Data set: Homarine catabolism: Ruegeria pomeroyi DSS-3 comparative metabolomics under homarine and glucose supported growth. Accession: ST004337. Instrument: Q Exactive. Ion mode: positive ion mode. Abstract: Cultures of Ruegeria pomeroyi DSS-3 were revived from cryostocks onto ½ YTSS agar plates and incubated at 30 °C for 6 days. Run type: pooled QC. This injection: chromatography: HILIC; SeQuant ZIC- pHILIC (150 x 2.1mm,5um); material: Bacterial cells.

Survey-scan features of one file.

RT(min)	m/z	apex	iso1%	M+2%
24.56	71.0499	2.5e4	-	-
24.56	115.0757	2.1e4	-	-
24.56	144.1384	2.1e4	-	-
24.56	166.0463	2.0e4	-	-
24.56	109.0652	2.0e4	-	-
24.57	136.9498	1.1e5	-	-
24.57	263.9106	2.0e4	-	-
24.57	239.9322	1.8e4	-	-
24.59	127.0752	2.8e4	-	-
24.59	179.0352	2.5e4	-	-
24.59	396.9136	2.5e4	-	-
24.59	144.1019	2.2e4	-	-
24.59	284.8670	2.2e4	-	-
24.59	176.0925	1.5e4	-	-
24.60	230.0647	2.5e4	-	-
24.60	211.0616	2.0e4	-	-
24.62	171.0877	2.5e4	-	-
24.62	400.8862	2.3e4	-	-
24.62	176.1395	2.3e4	-	-
24.62	123.0999	1.8e4	-	-
24.62	184.0377	1.6e4	-	-
24.63	123.0807	2.7e4	-	-
24.63	186.1489	2.6e4	-	-
24.63	143.0928	2.4e4	-	-
24.63	219.9709	1.8e4	-	-
24.63	123.8026	1.5e4	-	-
24.65	62.0494	6.6e4	-	-
24.65	127.0752	2.8e4	-	-
24.65	98.0798	2.5e4	-	-
24.65	173.0008	2.3e4	-	-
24.65	102.1282	1.7e4	-	-
24.66	204.1239	2.1e4	-	-
24.66	153.9577	2.0e4	-	-
24.66	116.0902	1.9e4	-	-
24.66	308.8854	1.7e4	-	-
24.66	74.0482	1.5e4	-	-
24.68	61.0513	3.9e4	-	-
24.68	219.9295	2.4e4	-	-
24.68	145.9344	2.2e4	-	-
24.68	163.0293	2.0e4	-	-
24.70	257.9677	3.6e4	-	-
24.70	151.1118	2.5e4	-	-
24.70	158.1289	1.9e4	-	-
24.71	75.0578	3.2e4	-	-
24.71	97.0651	2.8e4	-	-
24.71	193.1336	1.3e4	-	-
24.73	198.1488	1.5e4	-	-
24.74	74.0374	1.9e4	-	-
24.74	128.1071	1.9e4	-	-
24.74	274.8935	1.8e4	-	-
24.74	153.0659	1.8e4	-	-
24.74	155.0704	1.7e4	-	-
24.74	87.0447	1.7e4	-	-
24.74	93.0704	1.5e4	-	-
24.76	82.0144	3.4e4	-	-
24.76	190.9239	1.8e4	-	-
24.76	261.1210	1.7e4	-	-
24.76	61.0506	1.7e4	-	-
24.76	147.1128	1.5e4	-	-
24.78	154.9478	2.9e4	-	-
24.78	215.0275	2.8e4	-	-
24.78	148.9435	2.8e4	-	-
24.78	274.9940	2.3e4	-	-
24.78	172.1162	2.2e4	-	-
24.78	86.0737	2.2e4	-	-
24.78	226.1802	1.9e4	-	-
24.78	237.0763	1.5e4	-	-
24.79	88.0511	1.1e5	-	-
24.79	98.9952	2.5e4	-	-
24.79	150.1278	2.2e4	-	-
24.79	125.1075	2.0e4	-	-
24.81	92.0711	2.0e4	-	-
24.82	143.9968	2.7e4	-	-
24.82	122.0603	2.4e4	-	-
24.82	97.0514	1.5e4	-	-
24.84	257.9677	2.4e4	-	-
24.84	184.1082	1.5e4	-	-
24.85	400.8870	2.8e4	-	-
24.85	216.0115	2.6e4	-	-
24.85	252.8706	2.0e4	-	-
24.85	263.9107	1.9e4	-	-
24.85	234.1337	1.9e4	-	-
24.85	144.0431	1.7e4	-	-
24.87	172.0968	2.5e4	-	-
24.87	175.0968	2.1e4	-	-
24.87	198.9057	1.7e4	-	-
24.93	140.9715	2.6e4	-	-
